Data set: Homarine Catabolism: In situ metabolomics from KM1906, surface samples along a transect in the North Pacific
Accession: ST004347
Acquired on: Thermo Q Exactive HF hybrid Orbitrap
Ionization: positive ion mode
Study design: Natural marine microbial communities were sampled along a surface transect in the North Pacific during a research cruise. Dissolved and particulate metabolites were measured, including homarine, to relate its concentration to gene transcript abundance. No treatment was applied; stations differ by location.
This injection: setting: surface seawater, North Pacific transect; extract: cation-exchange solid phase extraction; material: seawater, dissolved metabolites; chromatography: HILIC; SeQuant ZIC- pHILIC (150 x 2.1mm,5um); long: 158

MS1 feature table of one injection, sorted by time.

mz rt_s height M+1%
294.155 94 1.9e4 -
228.105 94 1.8e4 -
294.952 95 7.3e4 -
185.154 95 6.0e4 -
277.129 95 4.2e4 -
335.978 95 3.9e4 -
254.139 95 3.3e4 -
269.147 95 2.4e4 -
205.144 96 6.2e4 -
258.207 96 5.8e4 -
293.196 96 5.1e4 -
105.074 96 4.9e4 -
288.181 96 4.7e4 -
272.222 96 4.1e4 -
116.071 96 3.4e4 -
318.228 96 2.5e4 -
250.201 96 2.2e4 -
250.165 97 7.4e4 -
213.149 97 7.2e4 -
283.133 97 6.8e4 -
272.143 97 6.5e4 -
222.170 97 4.9e4 -
211.169 97 4.5e4 -
311.185 97 3.2e4 -
308.207 97 3.1e4 -
288.253 97 2.8e4 -
469.939 97 2.5e4 -
195.123 97 2.2e4 -
264.160 97 2.1e4 -
314.233 98 9.3e4 -
157.123 98 7.7e4 -
171.138 98 7.6e4 -
313.996 98 6.7e4 -
199.133 98 6.0e4 -
391.961 98 4.6e4 -
265.122 98 4.1e4 -
223.169 98 3.9e4 -
153.128 98 3.9e4 -
330.228 98 3.2e4 -
324.238 98 2.9e4 -
249.206 98 2.6e4 -
228.150 98 2.5e4 -
149.133 98 2.1e4 -
235.190 98 2.1e4 -
209.154 99 9.1e4 -
123.081 99 8.9e4 -
309.227 99 8.9e4 -
233.112 99 8.2e4 -
225.149 99 8.0e4 -
328.191 99 7.1e4 -
316.189 99 6.3e4 -
249.170 99 5.9e4 -
221.154 99 5.0e4 -
155.047 99 4.0e4 -
140.011 99 4.0e4 -
316.212 99 3.9e4 -
314.175 99 3.7e4 -
105.043 99 2.9e4 -
282.170 99 2.8e4 -
182.027 99 2.7e4 -
270.207 99 2.5e4 -
147.081 99 2.2e4 -
109.065 99 8.1e4 -
172.170 99 7.5e4 -
266.196 99 6.2e4 -
310.223 99 6.2e4 -
326.254 99 6.2e4 -
238.165 99 5.3e4 -
287.179 99 4.8e4 -
105.045 99 4.4e4 -
256.191 99 4.3e4 -
193.123 99 4.0e4 -
168.110 99 3.9e4 -
251.107 99 3.4e4 -
294.228 99 3.3e4 -
261.110 99 3.3e4 -
237.185 99 3.3e4 -
272.095 99 3.2e4 -
269.117 99 3.2e4 -
127.076 99 3.1e4 -
192.123 99 3.1e4 -
302.196 99 3.0e4 -
330.264 99 2.9e4 -
143.107 99 2.9e4 -
209.117 99 2.8e4 -
396.916 99 2.6e4 -
328.212 99 1.8e4 -
239.164 100 5.9e4 -
155.070 100 5.6e4 -
105.070 100 5.6e4 -
284.222 100 3.9e4 -
227.128 100 3.2e4 -
282.191 100 2.9e4 -
99.045 100 2.9e4 -
161.133 100 2.6e4 -
177.149 101 7.3e4 -
240.181 101 6.6e4 -
317.153 101 5.3e4 -
276.181 101 5.1e4 -
246.206 101 4.2e4 -
242.175 101 3.5e4 -
298.238 101 2.5e4 -
237.091 102 8.0e4 -
91.030 102 7.6e4 -
147.102 102 7.6e4 -
260.186 102 4.1e4 -
204.139 102 3.9e4 -
106.053 102 3.6e4 -
215.164 102 3.4e4 -
286.238 102 3.3e4 -
218.117 102 3.0e4 -
213.113 102 2.7e4 -
193.159 102 2.4e4 -
233.078 103 8.3e4 -
177.112 103 7.5e4 -
260.222 103 6.5e4 -
304.212 103 4.8e4 -
235.169 103 3.9e4 -
151.148 103 3.8e4 -
157.086 103 3.8e4 -
236.165 103 3.4e4 -
147.117 103 3.4e4 -
298.201 103 2.7e4 -
145.122 104 9.1e4 -
232.191 104 7.4e4 -
186.149 104 7.3e4 -
91.042 104 7.2e4 -
197.117 104 7.1e4 -
178.123 104 6.4e4 -
261.121 104 6.0e4 -
135.117 104 5.7e4 -
219.138 104 4.8e4 -
223.133 104 4.1e4 -
167.143 104 4.1e4 -
302.233 104 4.0e4 -
219.048 104 3.2e4 -
276.217 104 3.1e4 -
224.128 104 2.9e4 -
186.185 104 2.8e4 -
121.066 104 2.5e4 -
77.039 105 6.1e4 -
333.148 105 6.0e4 -
105.045 105 4.8e4 -
253.180 105 3.8e4 -
179.107 105 3.5e4 -
288.290 105 3.4e4 -
316.248 105 3.1e4 -
111.044 106 7.5e4 -
236.186 106 7.0e4 -
87.045 106 6.2e4 -
251.164 106 5.2e4 -
127.112 106 4.4e4 -
133.101 106 4.0e4 -
179.143 106 3.8e4 -
173.117 106 3.7e4 -
292.212 106 3.7e4 -
256.264 106 3.6e4 -
187.126 106 2.8e4 -
250.144 106 2.7e4 -
123.952 106 2.3e4 -
303.174 107 9.2e4 30
149.096 107 8.9e4 -
131.107 107 8.3e4 -
119.086 107 7.5e4 -
227.164 107 7.1e4 -
174.149 107 6.6e4 -
268.041 107 6.6e4 -
288.138 107 6.3e4 -
218.175 107 5.8e4 -
146.118 107 5.8e4 -
145.134 107 5.5e4 -
274.049 107 5.3e4 -
188.107 107 5.3e4 -
239.212 107 5.2e4 -
243.243 107 5.0e4 -
164.107 107 4.6e4 -
81.071 107 4.1e4 -
290.233 107 4.0e4 -
208.170 107 3.5e4 -
202.123 107 2.8e4 -
172.146 108 8.9e4 -
237.196 108 8.4e4 -
150.092 108 8.4e4 -
176.107 108 6.6e4 -
254.223 108 5.5e4 -
168.138 108 5.3e4 -
137.133 108 4.0e4 -
119.090 108 3.9e4 -
177.127 108 3.5e4 -
137.096 109 7.2e4 -
380.336 109 6.6e4 -
226.144 109 6.5e4 -
227.319 109 5.6e4 -
264.069 109 5.6e4 -
82.066 109 5.4e4 -
287.162 109 5.1e4 -
262.202 109 4.5e4 -
209.117 109 4.1e4 -
242.175 109 4.0e4 -
204.123 109 3.3e4 -
